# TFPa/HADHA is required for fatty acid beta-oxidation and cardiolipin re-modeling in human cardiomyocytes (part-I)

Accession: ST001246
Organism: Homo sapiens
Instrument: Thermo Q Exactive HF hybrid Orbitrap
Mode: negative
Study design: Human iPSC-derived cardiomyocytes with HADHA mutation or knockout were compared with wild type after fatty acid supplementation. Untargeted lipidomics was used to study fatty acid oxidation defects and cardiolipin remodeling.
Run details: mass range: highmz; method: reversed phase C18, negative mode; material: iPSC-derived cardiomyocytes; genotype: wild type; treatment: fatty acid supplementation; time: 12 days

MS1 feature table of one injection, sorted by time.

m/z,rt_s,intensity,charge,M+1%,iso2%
1463.0808,276,1.0e5,-,-,-
1320.0414,276,9.9e4,1,48,-
1524.1181,276,7.9e4,1,69,48
1600.1432,276,7.5e4,1,63,42
1837.8998,276,7.1e4,1,88,87
1471.6187,276,6.6e4,-,-,-
1614.1383,276,5.9e4,1,99,-
1486.1263,276,5.1e4,1,112,52
1523.1171,276,4.7e4,-,-,-
1550.1408,276,3.9e4,-,-,-
1832.8925,276,3.4e4,1,52,-
1502.1123,276,2.9e4,-,-,-
1855.4122,276,2.7e4,1,124,-
1863.3982,276,2.7e4,2,143,-
1862.8981,276,2.6e4,1,147,-
1579.1446,276,2.6e4,1,72,-
1833.3962,276,2.5e4,-,-,-
1495.1041,276,2.5e4,1,58,65
1893.4053,276,2.5e4,1,61,58
1398.0362,276,2.5e4,-,-,-
1847.9079,276,2.3e4,2,132,-
1855.9102,276,2.2e4,2,153,-
1474.6127,276,2.1e4,-,-,-
1415.0598,276,2.1e4,1,88,52
1617.1229,276,2.0e4,-,-,-
1922.3982,276,1.9e4,-,-,-
1886.9077,276,1.8e4,-,-,-
1552.1204,276,1.7e4,1,103,-
1861.4079,276,1.7e4,-,-,-
1575.1319,276,1.7e4,-,-,-
1472.6222,276,1.1e5,2,97,-
1458.6151,276,8.6e4,2,171,-
1404.1277,276,7.5e4,1,94,54
1838.4008,276,5.4e4,2,115,-
1333.0538,276,4.9e4,1,83,47
1508.1807,276,4.7e4,1,98,42
1826.4016,276,3.9e4,1,91,-
1433.6044,276,3.4e4,2,161,-
1877.9082,276,3.2e4,-,-,-
1846.4030,276,3.1e4,1,62,97
1628.1583,276,2.9e4,1,84,54
1773.9002,276,1.9e4,2,133,-
1714.3698,276,1.8e4,-,-,-
1791.8858,276,1.7e4,1,102,-
1850.9212,276,1.2e5,1,63,-
1844.9134,276,5.3e4,1,74,-
1787.9205,276,4.3e4,-,-,-
1881.4189,276,3.6e4,1,74,70
1452.6216,276,2.9e4,1,84,56
1890.9208,276,2.7e4,2,116,-
1868.4042,276,2.6e4,1,95,93
1881.9114,276,2.4e4,1,98,-
1868.9027,276,2.2e4,1,105,84
1485.6036,276,2.1e4,-,-,-
1470.1305,276,1.9e4,-,-,-
1319.0380,277,1.3e5,-,-,-
1804.9079,277,1.0e5,1,59,26
1844.4156,277,9.3e4,-,-,-
1849.4185,277,8.9e4,1,157,109
1842.4172,277,8.2e4,2,147,-
1594.1554,277,7.7e4,1,40,-
1425.6074,277,5.9e4,2,141,-
1449.1017,277,5.9e4,-,-,-
1464.3656,277,4.1e4,1,90,33
1827.9034,277,3.9e4,-,-,-
1873.4176,277,3.7e4,1,64,-
1623.1291,277,3.4e4,-,-,-
1390.1114,277,3.2e4,1,90,-
1874.9024,277,2.4e4,1,120,-
1784.8859,277,2.2e4,2,284,-
1466.6299,277,2.1e4,-,-,-
1465.3241,277,2.0e4,3,161,-
1861.9076,277,2.0e4,-,-,-
1888.9192,277,1.7e4,2,130,-
1815.4294,277,1.3e5,2,219,-
1802.9181,277,1.1e5,-,-,-
1837.4035,277,5.3e4,-,-,-
1829.9059,277,3.9e4,2,116,-
1883.9146,277,2.9e4,1,93,-
1776.8919,277,2.5e4,2,192,-
1813.9038,277,2.4e4,1,83,-
1449.6202,277,1.7e4,-,-,-
1836.9075,277,7.8e4,-,-,-
1801.4130,277,7.2e4,2,179,-
1796.9014,277,3.7e4,2,118,-
1463.9303,277,3.7e4,-,-,-
1457.1419,277,3.1e4,2,171,-
1427.6157,277,2.9e4,-,-,-
1835.4123,278,7.9e4,-,-,-
1779.4121,278,6.1e4,1,34,-
1787.4198,278,5.7e4,1,39,-
1458.1453,278,5.0e4,-,-,-
1774.9030,278,1.9e4,2,117,-
1779.9152,278,4.1e4,-,-,-
1392.1196,278,1.7e4,-,-,-
1878.9216,278,7.3e4,2,115,-
1829.4076,278,4.3e4,-,-,-
1498.6270,278,1.8e4,-,-,-
1905.9028,278,1.8e4,-,-,-
1849.9208,278,1.2e5,-,-,-
